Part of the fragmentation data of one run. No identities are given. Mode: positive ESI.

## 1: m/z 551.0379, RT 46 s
115.9597 : 19
508.9879 : 20
526.9927 : 100
527.4913 : 17
527.9899 : 30
528.9951 : 11
529.4861 : 9
530.4928 : 19
537.4909 : 9
538.4971 : 67
539.0034 : 20
539.4997 : 46
540.0024 : 13
540.5002 : 13

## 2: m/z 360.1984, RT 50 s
79.9112 : 8
91.0557 : 9
105.0327 : 30
106.0386 : 9
148.9675 : 9
163.0752 : 100
164.0776 : 16
189.1187 : 9
192.9453 : 8
201.1216 : 9
249.1152 : 8
250.0323 : 9
319.0185 : 8
320.9354 : 8

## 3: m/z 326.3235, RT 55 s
109.1021 : 4
111.1150 : 4
123.1192 : 10
140.1127 : 6
159.1353 : 8
249.2562 : 9
250.2681 : 4
252.0515 : 4
267.2671 : 14
285.2785 : 100
286.2823 : 12
303.2912 : 14
304.2918 : 6
310.1238 : 7

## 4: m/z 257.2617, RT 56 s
97.0998 : 32
103.0744 : 100
109.1006 : 25
111.0804 : 26
117.0893 : 45
121.1038 : 23
125.0955 : 42
135.1155 : 64
149.1308 : 30
153.1307 : 38
159.1383 : 27
163.0763 : 65
173.1519 : 38
219.2063 : 28

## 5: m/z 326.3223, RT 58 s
109.1018 : 10
111.1136 : 8
137.1320 : 6
143.1055 : 6
181.1620 : 5
182.0890 : 5
201.1876 : 8
212.0798 : 6
215.1979 : 5
249.2522 : 5
267.2729 : 17
285.2792 : 100
286.2812 : 22
303.2879 : 15

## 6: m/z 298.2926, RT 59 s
97.1020 : 5
123.1162 : 12
159.1377 : 6
181.1566 : 9
182.0837 : 5
197.2160 : 5
219.2093 : 6
239.2373 : 20
240.2409 : 7
256.2351 : 5
257.2465 : 100
258.2509 : 24
275.2591 : 14
276.2571 : 10

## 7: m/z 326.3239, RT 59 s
103.0751 : 10
123.1126 : 7
125.0800 : 5
132.1136 : 5
141.1643 : 6
153.1259 : 5
185.1521 : 5
199.2061 : 5
267.2693 : 30
270.2528 : 4
285.2778 : 100
285.8291 : 5
286.2822 : 16
303.2902 : 37

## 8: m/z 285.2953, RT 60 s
103.0763 : 78
117.0900 : 84
129.0872 : 39
131.1070 : 45
135.1160 : 38
139.1111 : 100
145.1203 : 61
149.1317 : 74
153.1270 : 40
173.1493 : 58
201.1834 : 43
215.1978 : 70
229.2154 : 46
247.2426 : 48

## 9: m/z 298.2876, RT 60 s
103.0747 : 7
109.1017 : 9
112.1262 : 5
117.0909 : 6
145.1256 : 5
182.0729 : 6
219.2099 : 6
237.2172 : 5
239.2369 : 16
240.2414 : 8
257.2469 : 100
258.2512 : 14
275.2593 : 25
276.2604 : 8

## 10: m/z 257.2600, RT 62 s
89.0577 : 33
103.0727 : 100
110.0726 : 34
115.0524 : 29
115.0761 : 32
121.1008 : 30
123.1185 : 37
135.1149 : 29
137.1283 : 30
143.1032 : 30
153.1292 : 30
177.1032 : 33
181.1567 : 30
187.1657 : 62

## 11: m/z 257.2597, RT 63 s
103.0745 : 100
109.1005 : 64
111.0794 : 40
111.1180 : 44
117.0882 : 49
125.0938 : 45
128.1538 : 37
131.1084 : 40
135.1141 : 42
145.1199 : 33
149.1311 : 38
154.1316 : 57
213.9205 : 40
219.2128 : 38

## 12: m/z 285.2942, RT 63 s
103.0764 : 100
109.0990 : 80
121.1032 : 69
131.1058 : 53
145.1231 : 73
154.1292 : 63
159.1455 : 88
163.1467 : 63
205.1891 : 47
215.0230 : 59
215.2022 : 71
229.2142 : 55
243.2296 : 94
265.2511 : 94

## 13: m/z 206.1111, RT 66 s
115.0538 : 15
117.0559 : 24
118.0646 : 22
119.0660 : 6
130.0659 : 13
132.0786 : 8
142.0638 : 10
143.0716 : 14
144.0798 : 7
146.0596 : 35
147.0631 : 14
170.0607 : 9
188.0705 : 100
189.0751 : 16

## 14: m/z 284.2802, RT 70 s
103.0767 : 38
107.0862 : 20
110.0767 : 21
121.0992 : 28
122.9920 : 21
153.1261 : 29
153.1606 : 25
181.1576 : 36
195.1736 : 29
201.1821 : 20
243.2276 : 39
247.2383 : 23
265.2520 : 100
267.2737 : 36

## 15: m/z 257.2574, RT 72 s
103.0749 : 50
114.0926 : 31
117.0908 : 100
125.0944 : 29
125.1311 : 38
131.1077 : 33
153.1282 : 41
163.1472 : 37
164.1516 : 37
167.1479 : 50
173.1560 : 99
195.1247 : 33
215.2083 : 32
232.9193 : 32

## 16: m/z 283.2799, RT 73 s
103.0753 : 75
109.0985 : 46
117.0893 : 100
121.1020 : 44
125.0933 : 90
131.1066 : 57
135.1161 : 72
149.1327 : 56
153.1283 : 48
159.1373 : 43
209.1857 : 69
223.0940 : 54
229.2134 : 56
265.1458 : 51

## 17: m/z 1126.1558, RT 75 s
118.0672 : 7
128.0525 : 6
146.0604 : 13
147.0639 : 9
188.0701 : 86
189.0736 : 16
205.0977 : 100
206.0986 : 21
207.1062 : 6
236.9417 : 7
775.7666 : 9
921.5443 : 6
922.0059 : 27
922.9975 : 12

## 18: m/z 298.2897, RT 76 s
95.0852 : 14
103.0757 : 7
109.1000 : 5
117.0901 : 9
139.1448 : 9
154.0600 : 5
162.0527 : 5
239.2331 : 7
240.2359 : 5
257.2478 : 100
258.2517 : 20
275.2561 : 15
276.2601 : 10
281.0161 : 5

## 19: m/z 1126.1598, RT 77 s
143.0650 : 8
144.0799 : 7
146.0591 : 18
188.0703 : 58
189.0723 : 12
190.0701 : 4
205.0974 : 100
206.0990 : 27
207.1010 : 4
728.8802 : 4
789.1077 : 4
789.9978 : 6
922.0073 : 26
923.0030 : 12

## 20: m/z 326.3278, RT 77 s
95.0860 : 5
103.0753 : 5
109.0995 : 7
137.1306 : 4
151.1472 : 6
155.1898 : 4
177.1676 : 5
247.2419 : 7
267.2656 : 15
285.2773 : 100
286.2821 : 27
303.2881 : 12
304.2920 : 8
317.3066 : 6

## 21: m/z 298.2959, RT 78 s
95.0854 : 14
103.0753 : 6
123.1166 : 6
125.0955 : 6
137.1358 : 5
149.1360 : 5
151.1545 : 7
159.1403 : 7
239.2369 : 16
240.2386 : 9
257.2473 : 100
258.2507 : 33
259.2600 : 7
275.2577 : 22

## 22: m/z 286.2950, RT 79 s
91.0575 : 35
97.0611 : 32
97.0984 : 32
103.0719 : 61
107.0709 : 32
157.0977 : 33
171.1016 : 36
173.0974 : 36
173.1516 : 50
201.1843 : 100
235.1151 : 39
247.2515 : 35
269.0938 : 35
284.2889 : 38

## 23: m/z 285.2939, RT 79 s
101.0601 : 51
103.0731 : 100
109.0993 : 56
111.0802 : 60
117.0936 : 31
139.0510 : 31
153.1268 : 38
163.1465 : 31
173.1539 : 66
191.1846 : 47
201.1820 : 46
215.2004 : 49
229.2181 : 72
247.2434 : 45

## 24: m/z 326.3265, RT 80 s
95.0859 : 4
97.1011 : 4
111.1175 : 5
137.1323 : 6
179.1766 : 5
205.1960 : 5
267.2657 : 12
268.2741 : 5
272.1322 : 3
284.2885 : 3
285.2781 : 100
286.2812 : 18
303.2894 : 18
304.2939 : 4

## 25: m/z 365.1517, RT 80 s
156.0728 : 92
243.0850 : 92
250.9133 : 83
251.0934 : 96
267.2673 : 88
285.2746 : 62
308.2658 : 96
323.0867 : 96
323.2046 : 100
327.2238 : 88

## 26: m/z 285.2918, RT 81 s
103.0753 : 98
111.0803 : 62
121.1008 : 87
123.1190 : 48
135.1153 : 52
139.1129 : 74
149.1327 : 54
153.1237 : 56
159.1387 : 100
191.1742 : 57
201.1809 : 49
215.1997 : 46
243.2335 : 59
268.2596 : 52

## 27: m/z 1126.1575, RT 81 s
132.0783 : 7
144.0795 : 6
146.0603 : 12
159.0898 : 5
188.0699 : 78
189.0728 : 18
205.0960 : 100
206.1007 : 21
211.0764 : 6
294.1440 : 7
609.4908 : 5
922.0089 : 31
922.1059 : 5
923.0087 : 18

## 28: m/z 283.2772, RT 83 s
103.0762 : 89
107.0874 : 48
109.1006 : 100
111.0808 : 91
121.1023 : 48
125.0978 : 50
131.1054 : 52
135.1188 : 54
139.1092 : 85
173.1552 : 48
181.1602 : 83
219.1474 : 48
226.2499 : 48
243.2305 : 63

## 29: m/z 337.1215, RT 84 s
118.0638 : 40
133.0934 : 42
144.0799 : 40
145.0576 : 48
166.0840 : 38
205.0898 : 52
262.1115 : 40
263.1038 : 52
266.2607 : 46
300.1345 : 40
304.0843 : 38
319.2742 : 38
335.1195 : 100

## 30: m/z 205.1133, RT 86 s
91.0527 : 9
115.0534 : 12
116.0560 : 3
117.0566 : 15
118.0646 : 13
130.0630 : 4
132.0784 : 5
142.0663 : 7
143.0697 : 12
144.0806 : 5
146.0588 : 30
170.0608 : 3
188.0703 : 100
189.0728 : 13

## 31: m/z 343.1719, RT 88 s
105.0325 : 28
106.0369 : 6
118.1199 : 9
138.0284 : 7
155.1056 : 7
163.0757 : 100
164.0781 : 12
183.1019 : 7
208.0715 : 6
213.1611 : 8
225.1298 : 7
291.1611 : 7
291.1984 : 7
327.0402 : 7

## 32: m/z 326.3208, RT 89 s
95.0867 : 5
109.1017 : 11
137.1370 : 6
143.1031 : 3
165.1653 : 4
177.1639 : 3
201.1797 : 4
267.2661 : 15
268.2710 : 4
283.2601 : 3
285.2780 : 100
286.2826 : 22
303.2886 : 24
304.2880 : 6

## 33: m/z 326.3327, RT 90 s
103.0766 : 11
117.0936 : 5
121.1031 : 5
125.1333 : 9
219.2149 : 5
229.2127 : 5
249.2536 : 7
267.2708 : 28
285.2780 : 100
286.2814 : 26
287.2816 : 7
297.8207 : 6
303.2909 : 24
304.2880 : 10

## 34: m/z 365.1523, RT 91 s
109.0984 : 66
149.0232 : 100
151.1020 : 66
163.0742 : 79
174.0533 : 86
187.0234 : 83
215.0665 : 86
223.1117 : 76
232.0673 : 72
261.1883 : 72
267.2671 : 79
285.2813 : 72
303.0933 : 69
313.1015 : 76

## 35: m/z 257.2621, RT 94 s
101.0607 : 42
103.0753 : 100
109.0991 : 55
125.1007 : 32
131.1055 : 37
145.1210 : 57
149.1283 : 45
153.1240 : 59
157.1238 : 40
163.1465 : 45
173.1507 : 41
187.1695 : 48
201.1854 : 34
237.2216 : 41

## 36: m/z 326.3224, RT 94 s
109.0997 : 7
123.1163 : 11
131.1087 : 4
135.1102 : 5
149.1336 : 5
168.1451 : 5
177.1603 : 5
249.2570 : 4
267.2690 : 23
268.2714 : 5
285.2786 : 100
286.2825 : 14
287.2865 : 6
303.2871 : 13

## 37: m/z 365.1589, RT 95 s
132.1090 : 100
153.0695 : 91
189.0928 : 83
233.0649 : 91
313.1157 : 91
323.2545 : 96
349.0576 : 87
362.2483 : 87

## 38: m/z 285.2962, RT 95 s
97.0651 : 40
103.0748 : 100
111.0811 : 55
117.0898 : 59
121.1019 : 43
131.1038 : 46
139.1133 : 41
149.1342 : 41
153.1294 : 43
173.1533 : 54
177.1652 : 42
219.1952 : 49
243.2228 : 43
265.2568 : 46

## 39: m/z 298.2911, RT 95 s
95.0850 : 7
97.0670 : 5
103.0759 : 9
109.0999 : 5
117.0911 : 12
125.1007 : 5
187.1703 : 8
201.1886 : 8
239.2361 : 26
257.2472 : 100
258.2522 : 29
275.2570 : 25
276.2528 : 9
277.2632 : 5

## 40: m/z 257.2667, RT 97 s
91.0576 : 29
103.0751 : 80
117.0905 : 100
121.0997 : 45
129.0940 : 57
131.1070 : 51
132.1090 : 43
133.0866 : 46
139.1099 : 34
149.1329 : 43
163.1383 : 30
173.1551 : 55
212.0972 : 30
238.1889 : 34

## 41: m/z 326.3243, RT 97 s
95.0847 : 8
103.0753 : 4
123.1180 : 11
164.1475 : 5
201.1829 : 5
215.1993 : 4
237.2192 : 4
247.2432 : 4
249.2568 : 6
267.2697 : 18
285.2784 : 100
286.2822 : 24
303.2875 : 13
317.3045 : 4

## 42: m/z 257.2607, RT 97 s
89.0596 : 47
103.0756 : 100
107.0836 : 71
131.1031 : 51
139.1133 : 44
145.1187 : 41
149.1320 : 50
151.1521 : 40
153.1276 : 47
159.1365 : 47
163.1497 : 50
181.1588 : 41
187.1673 : 62
237.2181 : 55

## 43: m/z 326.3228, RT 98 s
95.0846 : 6
103.0732 : 6
109.1007 : 5
111.1168 : 5
123.1150 : 10
194.1983 : 7
207.2093 : 5
215.2030 : 6
267.2676 : 16
268.2764 : 4
285.2783 : 100
286.2795 : 19
287.2876 : 8
303.2894 : 12

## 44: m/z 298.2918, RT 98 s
103.0754 : 8
109.1043 : 6
123.1186 : 3
137.1312 : 4
153.1262 : 7
163.1505 : 4
173.1524 : 5
215.9657 : 3
239.2360 : 12
255.2464 : 4
257.2476 : 100
258.2505 : 15
275.2578 : 18
276.2578 : 3

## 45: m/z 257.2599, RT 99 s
95.0833 : 66
103.0745 : 51
107.0838 : 93
109.1018 : 70
117.0900 : 100
121.1012 : 93
131.1084 : 59
135.1146 : 52
149.1300 : 100
163.1489 : 54
173.1536 : 72
187.1667 : 67
195.1720 : 62
219.2101 : 51

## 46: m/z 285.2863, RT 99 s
93.0682 : 33
103.0749 : 100
126.1005 : 42
129.0557 : 43
135.1161 : 46
136.0656 : 33
145.1167 : 49
153.1277 : 43
173.1509 : 80
195.1748 : 54
201.1827 : 43
202.1889 : 48
229.2155 : 46
248.2539 : 39

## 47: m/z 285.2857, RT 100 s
95.0865 : 37
103.0750 : 100
111.1173 : 36
121.1005 : 66
131.1078 : 36
135.1161 : 37
139.1091 : 40
145.1236 : 37
149.1306 : 53
173.1552 : 36
187.1680 : 65
201.1852 : 50
229.2145 : 41
247.2424 : 45

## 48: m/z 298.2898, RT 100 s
97.1082 : 3
103.0775 : 4
110.0497 : 3
123.1144 : 6
131.1055 : 5
133.0637 : 4
221.2273 : 5
237.2173 : 4
239.2372 : 12
240.2420 : 5
257.2482 : 100
258.2524 : 17
259.2515 : 5
275.2589 : 30

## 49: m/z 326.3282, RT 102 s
95.0873 : 6
131.1100 : 6
247.2360 : 6
266.2570 : 5
267.2672 : 15
268.2671 : 6
285.2777 : 100
286.2830 : 25
287.2881 : 6
301.0444 : 7
303.2876 : 14
304.2885 : 7
305.2953 : 5
310.1339 : 6

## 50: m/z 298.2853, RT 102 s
103.0755 : 8
117.0936 : 4
139.1120 : 5
140.1103 : 5
153.1261 : 5
215.1998 : 4
219.1944 : 5
239.2380 : 14
240.2373 : 5
257.2470 : 100
258.2502 : 21
263.1037 : 5
275.2577 : 17
276.2595 : 10

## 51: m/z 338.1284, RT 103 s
98.0587 : 61
201.1102 : 54
206.0546 : 51
211.0185 : 46
223.0969 : 51
224.0571 : 56
257.2480 : 37
278.1140 : 51
287.1042 : 44
291.9079 : 49
297.9786 : 51
298.9850 : 59
328.1809 : 63
336.1250 : 100

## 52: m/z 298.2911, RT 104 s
95.0869 : 5
103.0771 : 7
109.1014 : 6
117.0914 : 6
123.1156 : 5
173.1508 : 6
177.0961 : 7
221.2277 : 5
239.2374 : 13
257.2468 : 100
258.2509 : 32
259.2499 : 6
275.2561 : 25
289.2633 : 5

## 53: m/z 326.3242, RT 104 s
95.0843 : 4
97.1004 : 6
109.1009 : 5
111.1150 : 5
123.1184 : 4
125.1343 : 3
135.1194 : 4
137.1334 : 6
167.1424 : 4
267.2677 : 19
285.2789 : 100
286.2803 : 20
303.2885 : 19
304.2899 : 6

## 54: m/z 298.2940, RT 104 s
95.0851 : 5
111.1150 : 12
117.0927 : 5
139.1377 : 4
149.1301 : 6
152.1411 : 4
211.1051 : 5
239.2377 : 18
240.2403 : 4
247.1358 : 4
257.0950 : 4
257.2466 : 100
258.2517 : 26
275.2562 : 21

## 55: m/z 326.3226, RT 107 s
103.0759 : 4
110.1038 : 3
143.1411 : 4
163.1438 : 5
169.0848 : 3
195.1746 : 4
209.1885 : 4
243.2598 : 3
249.2587 : 6
267.2687 : 17
268.2668 : 6
285.2791 : 100
286.2815 : 18
303.2883 : 21

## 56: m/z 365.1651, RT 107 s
96.0511 : 50
133.0888 : 48
141.1642 : 55
184.0715 : 52
199.0545 : 55
243.0986 : 100
252.1081 : 48
283.9766 : 48
321.0705 : 45
322.0259 : 45
323.1865 : 45
350.1317 : 62
354.2059 : 62
363.1976 : 71

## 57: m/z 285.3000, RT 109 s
101.0580 : 68
103.0769 : 91
117.0897 : 64
125.0952 : 79
135.1172 : 55
139.1113 : 66
145.1262 : 64
153.1298 : 66
163.1506 : 64
167.1402 : 61
173.1521 : 100
201.1848 : 64
243.2306 : 59
283.1493 : 75

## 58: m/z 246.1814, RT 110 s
95.0871 : 66
96.9612 : 57
109.1026 : 60
121.0374 : 63
121.1019 : 54
132.0335 : 57
147.0759 : 60
163.0306 : 60
173.0999 : 66
213.1233 : 100
219.0765 : 60
227.1328 : 57
229.0545 : 60
229.2158 : 63

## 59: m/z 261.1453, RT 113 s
101.0580 : 75
101.0720 : 71
114.0937 : 100
116.0461 : 71
118.0896 : 79
141.0532 : 75
159.1452 : 79
160.1274 : 82
178.9556 : 86
188.0701 : 75
202.0474 : 79
211.0936 : 75
259.1593 : 93
259.2537 : 82

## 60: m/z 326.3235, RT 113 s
97.1001 : 2
139.1494 : 3
145.1259 : 3
151.1496 : 4
228.1047 : 2
248.2434 : 3
249.2570 : 3
267.2672 : 48
267.3127 : 3
268.2698 : 10
283.2640 : 4
285.2790 : 100
286.2830 : 18
303.2874 : 17

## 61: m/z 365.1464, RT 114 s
155.0808 : 56
166.9844 : 68
169.0409 : 71
176.1053 : 56
215.0403 : 59
218.1477 : 56
243.1036 : 85
261.1595 : 71
290.8456 : 73
328.1881 : 59
339.7928 : 59
361.8311 : 73
363.1395 : 62
363.1686 : 100

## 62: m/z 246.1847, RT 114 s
85.0237 : 25
109.1027 : 22
144.1014 : 27
149.9641 : 24
161.0925 : 26
175.1016 : 25
187.0972 : 100
188.0736 : 38
193.0474 : 22
205.0912 : 23
212.1146 : 24
217.1330 : 22
226.1692 : 24
244.2378 : 23

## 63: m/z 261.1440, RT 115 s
114.0926 : 59
115.0597 : 71
116.0676 : 59
133.0912 : 74
152.0750 : 56
153.0868 : 82
157.1102 : 77
188.1181 : 74
217.0627 : 59
223.1282 : 59
243.1360 : 100
255.1288 : 59
259.2066 : 65
259.2524 : 100

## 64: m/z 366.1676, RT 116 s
111.1159 : 51
150.1199 : 62
156.0728 : 51
171.0268 : 57
172.1049 : 57
197.2299 : 54
219.1179 : 54
236.1375 : 76
244.1042 : 59
253.9678 : 62
264.0624 : 51
267.1113 : 59
285.2748 : 100
332.1150 : 54

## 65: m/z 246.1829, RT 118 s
91.0690 : 41
93.0221 : 31
103.0484 : 37
118.0693 : 41
121.1053 : 30
125.0956 : 34
135.0918 : 30
154.9175 : 37
170.0635 : 37
188.0701 : 100
194.1456 : 41
197.1322 : 39
202.0136 : 31
244.0514 : 31

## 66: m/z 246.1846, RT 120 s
120.0770 : 44
133.0728 : 37
153.0918 : 44
158.1136 : 33
169.1249 : 33
170.1180 : 39
187.0988 : 100
188.0708 : 60
189.1339 : 46
226.1603 : 35

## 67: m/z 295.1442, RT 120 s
95.0852 : 10
109.1000 : 16
117.0894 : 10
120.0787 : 34
136.0753 : 17
137.0794 : 16
166.0876 : 28
180.1066 : 10
232.1341 : 11
239.2354 : 29
249.1246 : 10
257.2462 : 100
275.2578 : 27
278.1042 : 14

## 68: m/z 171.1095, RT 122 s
93.0662 : 42
97.0984 : 50
105.0684 : 42
110.0642 : 42
126.0286 : 44
128.9540 : 52
141.0574 : 100
145.0672 : 54
146.0603 : 42
149.0112 : 48
152.0824 : 50
154.0970 : 44
154.1217 : 54
155.9834 : 44

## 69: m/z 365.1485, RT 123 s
93.0490 : 29
121.0419 : 25
165.0607 : 30
165.0837 : 24
176.0685 : 24
187.1704 : 26
201.0906 : 27
264.1013 : 30
303.1374 : 100
322.1903 : 23
325.6648 : 29
362.2417 : 19
363.1434 : 27

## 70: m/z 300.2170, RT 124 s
103.0767 : 13
133.0855 : 12
137.0580 : 20
197.1295 : 11
221.2261 : 13
239.1441 : 8
239.2347 : 17
241.0325 : 10
244.1446 : 10
257.2465 : 100
258.2507 : 21
275.2563 : 27
276.2610 : 12
283.1757 : 33

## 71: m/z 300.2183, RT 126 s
109.1000 : 19
133.0856 : 15
137.0561 : 11
149.1302 : 10
177.1112 : 16
199.0097 : 9
239.1454 : 18
239.2347 : 15
257.2477 : 100
258.2512 : 30
259.2543 : 9
275.2612 : 22
276.2617 : 20
283.1760 : 25

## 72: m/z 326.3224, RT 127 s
95.0871 : 6
109.0992 : 8
124.1191 : 6
173.1512 : 9
187.1731 : 6
219.1915 : 7
247.2392 : 7
265.2519 : 20
267.2696 : 31
268.2689 : 15
285.2781 : 100
286.2828 : 38
303.2871 : 29
304.2913 : 11

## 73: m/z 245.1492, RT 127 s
104.0336 : 22
109.0653 : 21
121.0046 : 22
123.0449 : 22
129.0683 : 32
132.0257 : 44
143.1126 : 22
144.1029 : 23
169.1192 : 22
187.0952 : 100
208.1203 : 22
211.1337 : 42
227.1157 : 22
238.1152 : 23

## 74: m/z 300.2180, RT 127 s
121.1009 : 16
133.0853 : 22
137.0625 : 23
239.1471 : 27
239.2344 : 13
257.2476 : 100
258.2513 : 28
259.2527 : 13
275.2588 : 17
276.2619 : 18
277.2614 : 11
283.1762 : 43
284.1763 : 20
285.1371 : 17

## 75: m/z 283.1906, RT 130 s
97.1023 : 17
103.0750 : 46
128.0727 : 16
133.0860 : 62
135.1157 : 30
139.1103 : 31
153.1236 : 22
177.1887 : 16
187.1655 : 23
195.1206 : 18
223.2068 : 23
247.2471 : 20
255.0842 : 17
281.1441 : 100

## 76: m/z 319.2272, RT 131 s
127.0353 : 9
130.0853 : 7
135.0432 : 7
141.0863 : 8
159.1101 : 13
171.0990 : 100
172.0996 : 10
187.1011 : 8
194.0514 : 9
203.0406 : 7
229.0937 : 8
230.0757 : 7
233.9946 : 7
317.2080 : 14

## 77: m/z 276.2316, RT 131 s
102.0940 : 80
128.0570 : 71
130.0943 : 69
168.0652 : 100
172.0709 : 60
173.1549 : 69
175.9260 : 63
202.0915 : 71
232.1461 : 63
256.0282 : 71
258.0427 : 63
258.0682 : 80
259.1091 : 63
266.1470 : 63

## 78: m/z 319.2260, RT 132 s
134.1068 : 4
155.0387 : 4
155.0857 : 5
159.1141 : 4
171.0995 : 100
172.1007 : 12
177.0485 : 4
184.0689 : 4
197.1266 : 4
209.0757 : 6
245.1427 : 4
252.0261 : 4
283.1516 : 4
290.0663 : 4

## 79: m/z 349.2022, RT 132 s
123.0431 : 28
165.0938 : 23
174.0560 : 28
175.1226 : 27
184.9601 : 28
185.0816 : 100
186.0785 : 26
209.0851 : 32
212.0971 : 26
235.9603 : 26
240.1258 : 27
305.1042 : 27
333.1397 : 24
347.1406 : 67

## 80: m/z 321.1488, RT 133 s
118.0530 : 8
149.1010 : 6
154.0600 : 6
157.0480 : 7
161.9845 : 6
171.0983 : 100
172.1008 : 15
173.1079 : 6
177.1280 : 8
218.1214 : 9
247.2485 : 7
263.1071 : 6
319.1375 : 62
319.2213 : 6

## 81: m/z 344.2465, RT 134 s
125.0605 : 22
133.0860 : 31
139.0393 : 24
163.0748 : 74
164.0784 : 17
171.0955 : 19
177.1105 : 12
181.0434 : 13
185.0804 : 49
282.1829 : 12
311.1348 : 11
327.1999 : 100
328.2008 : 23
342.1885 : 12

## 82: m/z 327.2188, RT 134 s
96.8576 : 10
133.0842 : 19
151.1497 : 19
215.1367 : 11
215.1979 : 10
228.1589 : 11
243.2352 : 13
265.1308 : 19
267.2698 : 25
285.2784 : 100
286.2809 : 27
287.2898 : 13
303.2865 : 21
325.1622 : 12

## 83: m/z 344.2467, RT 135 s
105.0335 : 16
110.0359 : 9
125.0590 : 14
133.0862 : 21
139.0360 : 9
153.0537 : 14
154.0650 : 17
163.0753 : 100
177.1106 : 18
185.0809 : 59
221.1404 : 12
246.1405 : 16
327.1995 : 62
328.2056 : 11

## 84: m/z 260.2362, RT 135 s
97.1003 : 69
120.0791 : 64
120.1065 : 48
132.1044 : 40
151.0762 : 43
155.1030 : 38
156.1025 : 45
156.1381 : 100
157.9660 : 36
170.1179 : 64
199.0320 : 38
215.0549 : 38
241.1387 : 62
258.1001 : 36

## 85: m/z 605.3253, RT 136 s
229.0877 : 53
257.0985 : 47
287.1684 : 50
309.1379 : 48
328.1294 : 59
337.6596 : 45
338.1566 : 53
399.2061 : 100
451.2215 : 45
495.2194 : 50
512.2535 : 60
513.2530 : 48
527.4432 : 45
598.9633 : 69

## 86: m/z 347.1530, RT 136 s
110.0329 : 7
125.0584 : 19
127.0390 : 14
153.0562 : 23
154.0636 : 17
167.1438 : 8
169.0952 : 7
185.0792 : 100
186.0837 : 24
197.0886 : 7
220.0635 : 8
282.1863 : 8
328.2042 : 16
345.1403 : 9

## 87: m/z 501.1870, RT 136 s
225.1238 : 86
243.1328 : 82
251.0959 : 86
261.0181 : 86
266.9975 : 82
307.1148 : 86
313.1614 : 93
324.1273 : 86
326.2533 : 82
365.6875 : 86
421.2141 : 100
443.4818 : 93
479.2178 : 86
499.2735 : 96

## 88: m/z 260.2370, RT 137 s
114.0883 : 100
115.0587 : 54
132.1090 : 92
156.1423 : 57
162.0097 : 57
207.0974 : 57
216.1964 : 59
222.1773 : 54
225.0373 : 73
226.1512 : 57
242.0954 : 68
243.1136 : 54
243.1349 : 70
243.1793 : 65

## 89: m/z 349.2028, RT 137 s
125.0593 : 19
127.0331 : 11
129.1053 : 12
153.0585 : 23
180.9960 : 11
185.0806 : 100
186.0833 : 25
211.0734 : 15
227.0580 : 12
265.1457 : 12
285.3150 : 12
288.2475 : 20
347.1497 : 12
347.2398 : 18

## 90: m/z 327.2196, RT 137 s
95.0838 : 10
103.0746 : 9
113.1347 : 9
133.0860 : 17
135.1148 : 9
137.1311 : 15
249.2539 : 13
267.2693 : 15
268.2666 : 8
270.1416 : 10
285.2773 : 100
286.2806 : 25
303.2843 : 20
325.1646 : 10

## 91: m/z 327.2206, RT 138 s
109.1017 : 11
133.0864 : 23
134.0895 : 10
136.0740 : 11
159.1352 : 16
187.1692 : 10
195.1209 : 15
267.2683 : 22
283.1776 : 10
285.2786 : 100
286.2835 : 36
303.2890 : 19
304.3026 : 10
325.1621 : 18

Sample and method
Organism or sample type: Homo sapiens
Instrument: maXis
Preparation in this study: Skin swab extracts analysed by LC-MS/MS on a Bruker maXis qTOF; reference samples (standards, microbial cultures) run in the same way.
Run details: material: skin swab
Study: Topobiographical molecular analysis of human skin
